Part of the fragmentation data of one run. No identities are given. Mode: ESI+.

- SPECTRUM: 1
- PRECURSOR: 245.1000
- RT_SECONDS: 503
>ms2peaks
245.0988 | 1000; 241.2430 | 27; 193.0394 | 158

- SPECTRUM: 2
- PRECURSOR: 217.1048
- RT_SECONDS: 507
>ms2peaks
217.1054 | 1000; 200.0936 | 70; 193.9683 | 113; 82.9728 | 147

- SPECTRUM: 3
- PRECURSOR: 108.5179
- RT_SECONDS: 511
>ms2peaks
108.4546 | 123; 108.0889 | 1000

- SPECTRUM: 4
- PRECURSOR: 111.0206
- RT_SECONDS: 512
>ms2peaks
106.0190 | 1000; 88.0228 | 316

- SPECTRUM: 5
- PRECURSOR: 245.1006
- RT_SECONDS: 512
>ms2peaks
245.0966 | 1000; 238.9167 | 216; 230.1581 | 243; 227.1769 | 40; 200.9761 | 184;
145.1029 | 50; 107.9637 | 114; 80.9465 | 203

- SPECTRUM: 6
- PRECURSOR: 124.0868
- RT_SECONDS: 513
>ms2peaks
124.0875 | 1000; 91.0267 | 17

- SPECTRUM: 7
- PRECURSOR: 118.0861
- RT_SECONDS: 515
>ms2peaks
118.0866 | 1000

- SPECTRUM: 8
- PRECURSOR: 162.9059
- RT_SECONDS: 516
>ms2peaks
162.9025 | 1000; 135.9730 | 385

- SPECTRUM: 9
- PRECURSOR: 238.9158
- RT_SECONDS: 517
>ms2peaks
238.9158 | 1000; 237.1544 | 119; 223.1180 | 136; 220.9056 | 232; 203.8923 | 151;
196.2097 | 125; 186.1376 | 78; 148.9860 | 37; 90.9754 | 195

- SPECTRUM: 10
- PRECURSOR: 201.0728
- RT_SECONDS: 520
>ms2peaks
201.0742 | 1000; 133.0193 | 301; 132.9858 | 444; 132.9550 | 332

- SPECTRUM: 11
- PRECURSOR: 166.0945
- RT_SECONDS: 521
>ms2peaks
148.0861 | 182; 138.9864 | 450; 138.0894 | 527; 132.9620 | 359; 126.1020 | 391;
124.0866 | 1000; 84.9613 | 386; 83.0608 | 309

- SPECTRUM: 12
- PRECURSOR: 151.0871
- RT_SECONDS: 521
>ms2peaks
151.0873 | 1000; 135.0969 | 195; 118.9648 | 193; 115.9484 | 159

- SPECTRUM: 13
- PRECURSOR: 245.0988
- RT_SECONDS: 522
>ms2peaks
245.0982 | 1000; 238.9280 | 129; 226.9476 | 127; 80.9474 | 129

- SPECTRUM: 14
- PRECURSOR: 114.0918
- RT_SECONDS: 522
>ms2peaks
114.1389 | 232; 114.0935 | 1000; 114.0638 | 137; 113.1064 | 198; 113.0711 | 44

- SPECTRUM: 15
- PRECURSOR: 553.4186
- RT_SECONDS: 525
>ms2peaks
553.4226 | 1000; 551.6311 | 200; 551.5126 | 262; 550.6212 | 162; 548.5518 | 78;
540.5186 | 198; 538.4847 | 118; 538.1572 | 25; 538.0310 | 82; 537.9869 | 102;
537.0003 | 320; 529.9988 | 209; 528.4883 | 251; 527.9874 | 36; 510.0288 | 155;
497.3800 | 75; 411.9257 | 75; 385.2617 | 131; 384.7269 | 167; 359.1216 | 124;
321.9418 | 127; 299.9570 | 151; 296.2792 | 189; 286.9303 | 107; 282.2768 | 82;
267.0047 | 116; 263.0170 | 160; 240.0908 | 89; 216.0083 | 184; 179.9783 | 153;
179.9261 | 138; 168.9374 | 160; 125.9574 | 191

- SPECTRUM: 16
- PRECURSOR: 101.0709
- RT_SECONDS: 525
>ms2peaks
101.0709 | 1000; 100.0764 | 85

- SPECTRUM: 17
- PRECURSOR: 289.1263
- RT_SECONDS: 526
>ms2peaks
271.2545 | 573; 263.9401 | 674; 218.1129 | 1000; 184.8897 | 741

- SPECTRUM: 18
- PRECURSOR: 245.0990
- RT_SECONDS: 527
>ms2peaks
245.1012 | 1000; 242.0447 | 107; 226.1786 | 139; 222.9362 | 57; 220.9028 | 103;
217.0626 | 75; 206.1351 | 19; 204.8928 | 99; 184.8922 | 32; 177.0500 | 88

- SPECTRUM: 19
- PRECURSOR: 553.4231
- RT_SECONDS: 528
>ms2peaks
553.4219 | 1000; 551.4869 | 68; 550.6299 | 64; 541.7756 | 60; 537.9877 | 207;
536.9911 | 194; 535.5373 | 85; 534.5094 | 92; 529.5064 | 113; 528.9884 | 31;
522.0039 | 122; 518.6741 | 64; 508.8119 | 78; 474.9370 | 77; 454.9330 | 105;
453.6895 | 167; 436.8478 | 74; 433.0886 | 92; 402.7397 | 94; 387.1361 | 55;
373.1723 | 142; 372.0982 | 123; 371.2180 | 275; 341.9324 | 99; 339.9450 | 91;
314.1120 | 116; 309.9909 | 109; 296.2996 | 98; 295.2751 | 68; 283.8217 | 82;
282.2745 | 77; 272.2540 | 67; 259.9444 | 68; 184.8918 | 143; 121.9507 | 101;
80.9444 | 91

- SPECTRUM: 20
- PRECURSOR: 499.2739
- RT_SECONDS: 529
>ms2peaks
499.2752 | 1000; 497.3702 | 81; 484.3091 | 56; 483.3430 | 44; 437.7102 | 51;
413.2410 | 64; 404.7383 | 52; 352.7904 | 56; 302.8163 | 69; 285.8228 | 36;
228.0883 | 43; 184.9036 | 62; 140.0885 | 34; 121.0377 | 102

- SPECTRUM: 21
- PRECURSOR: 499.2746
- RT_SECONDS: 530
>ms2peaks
499.2726 | 1000; 480.3594 | 113; 462.9849 | 97; 457.1925 | 79; 446.7008 | 34;
429.1124 | 79; 423.2472 | 77; 369.9806 | 82; 330.0096 | 149; 328.9509 | 133;
309.1050 | 72; 302.8230 | 82; 284.8154 | 121; 274.8966 | 90; 262.1719 | 65;
254.9212 | 85; 178.1099 | 108; 101.0734 | 116

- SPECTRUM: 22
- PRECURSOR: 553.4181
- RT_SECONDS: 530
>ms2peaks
553.4256 | 1000; 551.5173 | 81; 551.0820 | 125; 550.6404 | 163; 550.5970 | 32;
543.9888 | 99; 536.9966 | 158; 530.4550 | 107; 528.4841 | 132; 527.9641 | 119;
505.7465 | 76; 505.3992 | 68; 502.7679 | 142; 469.9590 | 126; 453.9613 | 90;
386.2093 | 207; 349.8529 | 76; 347.8957 | 64; 342.8674 | 123; 342.7711 | 53;
310.3089 | 88; 284.8064 | 70; 282.8882 | 107; 230.8611 | 97; 218.9425 | 111;
216.9239 | 104; 139.9692 | 160; 115.9642 | 111; 95.0066 | 140

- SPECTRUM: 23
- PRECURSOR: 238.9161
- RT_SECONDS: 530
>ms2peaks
238.9173 | 1000; 237.1484 | 125; 220.9083 | 120; 211.0950 | 245; 202.8902 | 204;
195.1230 | 79; 192.9077 | 224; 157.8881 | 167; 156.8819 | 229

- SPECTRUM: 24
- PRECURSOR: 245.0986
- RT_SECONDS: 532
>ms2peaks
245.0985 | 1000; 238.9163 | 155; 225.9882 | 52; 218.9707 | 68; 211.9198 | 152;
206.0901 | 101; 199.9835 | 138; 198.9818 | 136; 192.9183 | 173; 181.1579 | 183;
160.1105 | 101; 124.0803 | 87

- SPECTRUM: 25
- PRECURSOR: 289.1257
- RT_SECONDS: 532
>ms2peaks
287.1424 | 610; 282.8975 | 1000; 273.1757 | 442; 270.8793 | 758; 270.8324 | 579;
270.2071 | 758; 264.8859 | 642; 242.8654 | 116; 239.1642 | 758; 220.9353 | 526

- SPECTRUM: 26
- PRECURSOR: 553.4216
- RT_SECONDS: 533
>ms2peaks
553.4231 | 1000; 551.6209 | 154; 551.5554 | 101; 551.4749 | 156; 550.6284 | 87;
540.9891 | 129; 537.9987 | 102; 537.0027 | 111; 528.4962 | 143; 528.0000 | 90;
512.5372 | 136; 510.0429 | 41; 462.7475 | 81; 441.1895 | 44; 440.3332 | 83;
438.2848 | 53; 438.1027 | 35; 431.9512 | 39; 385.2711 | 57; 369.7979 | 59;
355.0702 | 85; 353.9074 | 79; 350.2387 | 67; 321.1448 | 30; 296.2815 | 98;
283.3006 | 106; 280.2661 | 79; 267.1854 | 50; 238.9577 | 97; 225.0393 | 78;
222.9083 | 102; 214.8312 | 97; 199.9701 | 76; 168.9497 | 187; 168.9221 | 87;
80.9514 | 132

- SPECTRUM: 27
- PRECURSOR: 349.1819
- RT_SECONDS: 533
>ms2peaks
349.1832 | 1000; 347.1932 | 99; 347.1635 | 188; 333.2932 | 54; 307.1972 | 20;
306.2520 | 104; 300.7922 | 99; 297.7513 | 95; 282.2795 | 175; 151.8549 | 27

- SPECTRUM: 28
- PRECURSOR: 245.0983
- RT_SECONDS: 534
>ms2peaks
245.1002 | 1000; 239.9104 | 80; 238.9169 | 57; 226.1876 | 55; 210.9258 | 61;
202.8957 | 40; 174.9036 | 145; 174.8520 | 35; 160.0860 | 65; 124.0886 | 100;
97.1019 | 121

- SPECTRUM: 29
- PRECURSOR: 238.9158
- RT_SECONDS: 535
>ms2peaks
238.9159 | 1000; 223.1137 | 264; 220.9058 | 928; 202.8982 | 566; 188.1096 | 55;
184.8874 | 575; 135.0921 | 264; 130.0489 | 281

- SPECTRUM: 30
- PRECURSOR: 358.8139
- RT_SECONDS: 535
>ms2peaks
357.2382 | 398; 357.1559 | 261; 355.1601 | 288; 342.8123 | 102; 339.4116 | 424;
338.8762 | 193; 315.7401 | 220; 315.2574 | 254; 313.2419 | 87; 313.2150 | 95;
311.1720 | 413; 283.0833 | 61; 272.0557 | 326; 264.8155 | 106; 263.1052 | 189;
209.9102 | 242; 208.9174 | 265; 190.9018 | 1000; 189.1688 | 330; 187.0271 | 273

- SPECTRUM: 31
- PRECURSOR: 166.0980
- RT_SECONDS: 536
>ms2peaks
166.0978 | 1000; 127.5920 | 50

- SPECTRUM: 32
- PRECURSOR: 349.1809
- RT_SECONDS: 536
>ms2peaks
349.1831 | 1000; 347.1296 | 42; 315.7543 | 18; 309.2000 | 61; 306.2564 | 131;
301.1996 | 38; 297.7440 | 39; 283.1596 | 87; 264.1565 | 91; 151.0955 | 52

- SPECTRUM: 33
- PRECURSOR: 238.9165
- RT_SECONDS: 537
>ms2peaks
238.9160 | 1000; 236.9264 | 171; 220.9623 | 138; 220.9094 | 206; 210.9181 | 123;
202.8960 | 366; 192.9290 | 80; 192.0395 | 173; 185.1068 | 105; 184.8817 | 95;
158.8879 | 165; 135.0895 | 206; 90.9811 | 62; 89.0561 | 134

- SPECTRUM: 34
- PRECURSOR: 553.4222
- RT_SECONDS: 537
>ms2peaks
553.4303 | 1000; 551.6217 | 404; 551.4825 | 229; 550.6189 | 303; 538.5540 | 124;
529.9880 | 307; 528.0605 | 243; 524.9645 | 381; 383.8997 | 257; 372.0969 | 78;
371.2171 | 211; 369.8019 | 312; 321.9250 | 312; 251.1012 | 275; 245.1448 | 344;
242.0618 | 271; 223.0626 | 211; 220.0653 | 527; 217.0652 | 321; 217.0191 | 216;
188.1156 | 408; 171.0023 | 147; 117.9609 | 454

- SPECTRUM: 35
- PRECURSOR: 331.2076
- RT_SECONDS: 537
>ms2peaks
331.2045 | 1000; 329.1927 | 444; 329.0999 | 112; 306.2545 | 59; 305.9760 | 153;
302.1062 | 190; 292.1534 | 23; 288.3360 | 108; 284.2809 | 149; 272.8270 | 112;
240.0658 | 133; 163.9079 | 114; 162.9103 | 219; 131.0871 | 43; 116.9696 | 184

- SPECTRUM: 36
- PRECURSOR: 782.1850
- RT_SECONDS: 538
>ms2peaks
782.1854 | 1000; 779.2150 | 52; 744.1869 | 106; 613.7449 | 71; 392.0940 | 57;
374.1843 | 52; 374.0659 | 58; 373.0992 | 95; 372.0794 | 52; 362.9589 | 65;
361.0392 | 68; 359.0625 | 111; 357.0779 | 65; 355.0678 | 97; 341.1566 | 58;
341.0137 | 78; 338.0967 | 52; 317.0968 | 62; 301.0439 | 74; 299.0903 | 55;
297.0713 | 55; 296.0496 | 79; 288.0068 | 67; 287.0059 | 67; 285.0049 | 127;
284.8196 | 74; 284.0290 | 62; 283.0237 | 52; 241.0897 | 83; 227.0286 | 89;
225.0564 | 71; 204.0034 | 100; 186.1235 | 105; 169.0596 | 68; 151.0835 | 68;
107.9692 | 82

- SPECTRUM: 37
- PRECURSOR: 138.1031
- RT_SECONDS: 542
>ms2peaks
80.9861 | 1000

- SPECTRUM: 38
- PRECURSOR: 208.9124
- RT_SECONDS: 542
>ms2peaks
202.8055 | 114; 192.0634 | 381; 190.9024 | 1000; 178.8971 | 52; 162.0112 | 519;
149.1118 | 162; 147.0594 | 495; 115.1157 | 419

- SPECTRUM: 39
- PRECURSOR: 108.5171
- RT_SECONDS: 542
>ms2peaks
108.0485 | 1000; 107.9676 | 708

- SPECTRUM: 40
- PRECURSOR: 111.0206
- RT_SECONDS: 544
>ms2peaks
109.0206 | 832; 88.0227 | 1000

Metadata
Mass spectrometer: maXis
Sample: run type: pooled QC; method: C18 reverse phase, ESI positive, maXis
Study: Shiseido skin samples
